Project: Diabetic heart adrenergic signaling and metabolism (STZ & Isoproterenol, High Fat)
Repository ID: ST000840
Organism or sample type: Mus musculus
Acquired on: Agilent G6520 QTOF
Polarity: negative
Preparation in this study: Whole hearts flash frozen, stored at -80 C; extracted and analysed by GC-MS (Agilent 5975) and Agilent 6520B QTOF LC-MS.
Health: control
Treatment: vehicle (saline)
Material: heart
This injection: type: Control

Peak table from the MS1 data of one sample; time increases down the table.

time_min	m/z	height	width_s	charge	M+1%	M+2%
0.11	285.088	1.0e3	10	-	-	-
0.24	846.554	9.2e2	21	-	-	-
0.37	726.513	8.6e2	9	-	-	-
0.40	726.524	9.6e2	15	-	-	-
0.44	465.109	9.2e2	22	-	-	-
0.45	658.548	8.4e2	40	-	-	-
0.47	232.990	1.2e3	40	-	-	-
0.47	845.640	8.8e2	24	-	-	-
0.47	761.502	8.3e2	29	-	-	-
0.52	817.536	8.1e2	14	-	-	-
0.54	678.470	1.1e3	7	-	-	-
0.55	592.339	9.0e2	46	-	-	-
0.60	679.471	1.2e3	17	-	-	-
0.65	846.553	8.3e2	17	-	-	-
0.67	271.088	8.6e2	18	-	-	-
0.83	704.470	8.7e2	25	-	-	-
0.88	725.509	1.3e3	37	-	-	-
0.88	271.085	8.4e2	14	-	-	-
0.92	285.085	1.3e3	14	-	-	-
0.92	760.504	9.4e2	48	-	-	-
0.97	700.510	1.1e3	49	-	-	-
0.97	208.060	1.0e3	48	-	-	-
0.98	711.916	1.0e3	32	-	-	-
0.98	872.556	8.5e2	13	-	-	-
1.02	600.209	9.6e2	14	-	-	-
1.10	817.547	1.1e3	8	-	-	-
1.12	679.478	1.3e3	41	-	-	-
1.13	247.033	1.4e3	77	-	-	-
1.18	271.088	1.1e3	32	-	-	-
1.20	794.539	1.1e3	37	-	-	-
1.20	724.505	9.9e2	44	-	-	-
1.25	289.050	1.1e3	11	-	-	-
1.27	305.234	9.1e2	65	-	-	-
1.32	592.345	8.2e2	10	-	-	-
1.33	198.944	8.9e2	31	-	-	-
1.33	310.210	8.2e2	20	-	-	-
1.37	681.543	8.9e2	5	-	-	-
1.37	817.564	8.5e2	10	-	-	-
1.40	679.481	1.4e3	8	-	-	-
1.40	465.110	1.3e3	62	-	-	-
1.40	592.338	8.4e2	15	-	-	-
1.42	600.209	1.0e3	8	-	-	-
1.42	938.966	8.1e2	89	-	-	-
1.45	257.912	8.0e2	8	-	-	-
1.46	725.510	1.7e3	30	-	-	-
1.46	146.020	8.8e2	70	-	-	-
1.48	681.552	1.1e3	15	-	-	-
1.48	465.115	1.0e3	11	-	-	-
1.50	619.566	9.7e2	48	-	-	-
1.51	285.086	1.7e3	37	-	-	-
1.51	726.519	9.6e2	57	1	45	54
1.51	303.219	9.3e2	24	-	-	-
1.53	289.047	9.4e2	11	-	-	-
1.55	305.234	1.2e3	22	-	-	-
1.55	672.530	9.5e2	8	-	-	-
1.55	817.529	8.5e2	9	-	-	-
1.55	678.575	8.3e2	39	-	-	-
1.56	309.209	3.5e3	19	-	-	-
1.56	618.560	2.0e3	28	-	-	-
1.56	650.549	1.7e3	16	1	49	-
1.56	864.447	1.0e3	15	-	-	-
1.56	851.473	1.0e3	27	-	-	-
1.56	328.222	9.5e2	21	-	-	-
1.58	679.474	1.4e3	7	-	-	-
1.61	629.509	2.8e3	51	-	-	-
1.61	445.176	1.3e3	8	-	-	-
1.61	232.990	9.7e2	40	-	-	-
1.63	122.961	4.2e3	14	-	-	-
1.63	275.093	9.3e2	26	-	-	-
1.65	339.021	1.6e3	9	-	-	-
1.65	138.933	1.2e3	18	-	-	-
1.65	431.160	8.7e2	6	-	-	-
1.66	347.075	1.9e3	6	1	27	-
1.66	249.028	1.6e3	10	-	-	-
1.66	331.093	1.3e3	10	-	-	-
1.66	327.010	1.2e3	8	-	-	-
1.66	402.125	1.1e3	5	-	-	-
1.66	390.117	9.8e2	5	-	-	-
1.66	180.921	9.5e2	12	-	-	-
1.66	447.239	8.9e2	8	-	-	-
1.68	274.040	3.0e3	8	-	-	-
1.68	388.118	1.6e3	8	-	-	-
1.68	329.079	1.2e3	12	-	-	-
1.68	208.924	1.1e3	12	-	-	-
1.68	263.089	1.1e3	8	-	-	-
1.70	232.914	3.6e3	10	1	21	-
1.70	276.040	1.2e3	10	-	-	-
1.70	470.233	1.1e3	13	-	-	-
1.70	489.259	1.1e3	10	-	-	-
1.70	389.110	1.1e3	11	-	-	-
1.70	246.886	9.1e2	12	-	-	-
1.70	174.051	8.3e2	13	-	-	-
1.70	407.260	8.1e2	8	-	-	-
1.71	247.031	4.2e3	8	-	-	-
1.71	487.260	1.4e3	12	-	-	-
1.71	160.833	1.1e3	15	-	-	-
1.73	188.930	2.2e3	14	-	-	-
1.73	286.897	1.3e3	10	-	-	-
1.73	204.903	1.0e3	14	-	-	-
1.73	489.248	9.6e2	12	-	-	-
